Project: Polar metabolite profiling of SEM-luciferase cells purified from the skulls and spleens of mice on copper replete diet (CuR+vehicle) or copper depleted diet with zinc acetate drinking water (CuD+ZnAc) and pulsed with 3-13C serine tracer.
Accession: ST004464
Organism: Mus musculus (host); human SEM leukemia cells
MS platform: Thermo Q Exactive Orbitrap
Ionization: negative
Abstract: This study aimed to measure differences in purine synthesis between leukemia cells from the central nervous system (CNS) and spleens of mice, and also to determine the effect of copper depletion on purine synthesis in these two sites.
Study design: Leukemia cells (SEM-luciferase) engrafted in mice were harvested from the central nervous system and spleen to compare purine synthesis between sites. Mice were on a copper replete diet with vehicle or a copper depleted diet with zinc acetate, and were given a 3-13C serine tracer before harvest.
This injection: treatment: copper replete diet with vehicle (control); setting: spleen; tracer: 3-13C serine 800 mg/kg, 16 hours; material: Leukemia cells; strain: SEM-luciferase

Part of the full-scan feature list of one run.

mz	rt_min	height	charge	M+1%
127.004	6.14	2.6e6	-	-
333.047	6.14	2.3e6	1	18
245.039	6.14	2.0e6	-	-
120.999	6.14	2.0e6	-	-
518.965	6.14	1.9e6	1	35
165.997	6.14	1.4e6	-	-
287.042	6.14	1.4e6	-	-
593.961	6.14	1.1e6	-	-
378.989	6.14	1.0e6	-	-
291.009	6.14	7.7e5	-	-
359.003	6.14	6.9e5	-	-
608.976	6.14	5.3e5	-	-
557.021	6.14	5.1e5	-	-
215.838	6.14	4.5e5	-	-
73.030	6.14	4.5e5	-	-
390.050	6.14	4.2e5	-	-
256.095	6.14	4.2e5	-	-
242.079	6.14	3.3e5	-	-
215.068	6.14	3.3e5	-	-
171.067	6.14	3.2e5	-	-
142.981	6.14	2.9e5	-	-
375.039	6.14	2.8e5	-	-
128.983	6.14	2.7e5	-	-
189.041	6.16	2.6e6	-	-
286.920	6.16	2.4e6	-	-
291.037	6.16	1.8e6	1	16
410.565	6.16	8.3e5	-	-
185.987	6.16	8.2e5	-	-
386.974	6.16	7.9e5	-	-
100.041	6.16	7.6e5	-	-
503.050	6.16	6.8e5	-	-
785.159	6.16	6.7e5	-	-
170.010	6.16	4.9e5	-	-
246.063	6.16	4.2e5	-	-
345.065	6.16	3.9e5	-	-
200.057	6.16	3.4e5	-	-
129.031	6.16	3.0e5	-	-
180.034	6.16	2.9e5	-	-
266.061	6.16	2.9e5	-	-
185.046	6.16	2.8e5	-	-
104.036	6.16	2.6e5	-	-
123.999	6.18	4.4e6	1	7
230.011	6.18	4.3e6	1	12
241.021	6.18	2.0e6	-	-
151.027	6.18	1.5e6	-	-
150.002	6.18	1.3e6	-	-
391.573	6.18	1.3e6	2	39
167.005	6.18	1.2e6	-	-
236.006	6.18	1.2e6	-	-
187.026	6.18	9.0e5	-	-
197.031	6.18	8.8e5	-	-
113.036	6.18	7.4e5	-	-
350.111	6.18	6.9e5	-	-
381.972	6.18	6.5e5	-	-
137.036	6.18	6.3e5	-	-
193.036	6.18	5.7e5	-	-
192.034	6.18	5.5e5	-	-
123.015	6.18	5.2e5	-	-
319.005	6.18	4.7e5	-	-
245.115	6.18	4.7e5	-	-
422.064	6.18	4.6e5	-	-
465.071	6.18	4.3e5	-	-
298.004	6.18	3.8e5	-	-
320.064	6.18	3.6e5	-	-
244.008	6.18	3.4e5	-	-
373.079	6.18	3.1e5	-	-
435.080	6.18	3.1e5	-	-
187.109	6.18	2.7e5	-	-
380.987	6.20	2.5e6	-	-
423.060	6.20	1.8e6	-	-
219.052	6.20	1.8e6	-	-
189.022	6.20	1.2e6	-	-
288.918	6.20	1.2e6	-	-
296.477	6.20	1.0e6	-	-
231.052	6.20	7.8e5	-	-
345.024	6.20	6.6e5	-	-
259.131	6.20	4.6e5	-	-
348.964	6.20	4.2e5	-	-
130.999	6.20	4.2e5	-	-
291.975	6.20	2.4e5	-	-
115.004	6.22	4.1e6	-	-
247.047	6.22	1.0e6	-	-
233.048	6.22	6.7e5	-	-
460.902	6.22	5.8e5	-	-
274.482	6.22	5.3e5	-	-
278.014	6.22	5.1e5	-	-
319.988	6.22	4.8e5	-	-
573.093	6.22	4.7e5	-	-
257.997	6.22	4.1e5	-	-
417.050	6.22	4.1e5	-	-
127.040	6.22	4.0e5	-	-
151.994	6.22	3.7e5	-	-
132.031	6.22	3.4e5	-	-
155.035	6.22	3.2e5	-	-
129.025	6.22	3.1e5	-	-
953.333	6.22	3.0e5	-	-
171.103	6.22	3.0e5	-	-
517.213	6.22	2.8e5	-	-
265.057	6.24	3.0e6	-	-
159.030	6.24	2.0e6	-	-
183.030	6.24	8.7e5	-	-
143.035	6.24	5.7e5	-	-
389.073	6.24	3.4e5	-	-
242.029	6.26	4.2e6	1	15
112.988	6.26	3.8e6	-	-
243.052	6.26	3.4e6	1	12
192.024	6.26	3.1e6	1	24
141.020	6.26	2.8e6	-	-
460.080	6.26	2.3e6	-	-
168.078	6.26	2.1e6	-	-
153.020	6.26	2.0e6	-	-
469.085	6.26	1.7e6	-	-
113.025	6.26	1.7e6	-	-
287.059	6.26	1.3e6	-	-
216.016	6.26	1.2e6	-	-
300.041	6.26	1.1e6	-	-
476.162	6.26	1.0e6	2	43
323.044	6.26	9.6e5	-	-
475.072	6.26	8.5e5	-	-
379.979	6.26	8.0e5	-	-
225.041	6.26	7.7e5	-	-
125.025	6.26	7.0e5	-	-
292.032	6.26	6.3e5	-	-
143.108	6.26	6.0e5	-	-
457.061	6.26	6.0e5	-	-
98.025	6.26	4.7e5	-	-
343.066	6.26	4.5e5	-	-
381.991	6.26	4.5e5	-	-
279.037	6.26	4.1e5	-	-
115.077	6.26	3.9e5	-	-
183.988	6.26	3.8e5	-	-
115.040	6.26	3.5e5	-	-
119.051	6.26	3.4e5	-	-
547.112	6.26	3.2e5	-	-
173.035	6.26	3.2e5	-	-
183.000	6.26	3.1e5	-	-
345.084	6.26	3.0e5	-	-
154.981	6.26	2.9e5	-	-
503.197	6.26	2.8e5	-	-
376.067	6.26	2.7e5	-	-
391.070	6.26	2.5e5	-	-
351.012	6.26	2.3e5	-	-
277.057	6.28	2.4e6	-	-
169.015	6.28	1.8e6	-	-
202.049	6.28	1.6e6	-	-
479.087	6.28	1.5e6	1	23
374.079	6.28	1.4e6	-	-
458.904	6.28	1.0e6	-	-
297.047	6.28	9.5e5	-	-
401.059	6.28	9.5e5	-	-
464.119	6.28	6.2e5	-	-
172.958	6.28	4.5e5	-	-
237.062	6.28	4.2e5	-	-
397.043	6.28	4.0e5	-	-
433.064	6.28	3.9e5	-	-
156.031	6.28	3.4e5	-	-
171.988	6.28	3.2e5	-	-
179.036	6.28	2.9e5	-	-
322.048	6.28	2.3e5	-	-
531.118	6.29	2.9e6	1	24
453.090	6.29	2.4e6	1	26
218.036	6.29	1.7e6	-	-
293.052	6.29	1.4e6	-	-
149.046	6.29	1.2e6	-	-
164.989	6.29	9.2e5	-	-
487.096	6.29	9.2e5	-	-
163.041	6.29	8.3e5	-	-
530.122	6.29	7.2e5	-	-
545.114	6.29	7.2e5	-	-
277.038	6.29	5.6e5	-	-
206.992	6.29	4.9e5	-	-
183.013	6.29	4.8e5	-	-
199.171	6.29	4.6e5	-	-
477.071	6.29	4.4e5	-	-
679.020	6.29	3.9e5	-	-
210.034	6.29	3.8e5	-	-
213.041	6.29	3.7e5	-	-
116.935	6.29	3.5e5	-	-
283.045	6.29	2.9e5	-	-
199.010	6.29	2.8e5	-	-
213.002	6.29	2.8e5	-	-
216.979	6.29	2.8e5	-	-
201.041	6.31	3.5e6	1	9
151.062	6.31	2.7e6	-	-
245.045	6.31	2.4e6	-	-
172.034	6.31	2.2e6	-	-
135.945	6.31	1.9e6	-	-
154.999	6.31	1.2e6	-	-
261.048	6.31	9.1e5	-	-
186.087	6.31	8.6e5	-	-
189.091	6.31	6.6e5	-	-
114.937	6.31	5.6e5	-	-
327.181	6.31	4.8e5	-	-
128.011	6.31	4.6e5	-	-
253.034	6.31	4.5e5	-	-
208.062	6.31	4.3e5	-	-
846.592	6.31	3.9e5	-	-
269.132	6.31	3.9e5	-	-
112.017	6.31	3.0e5	-	-
222.983	6.31	2.9e5	-	-
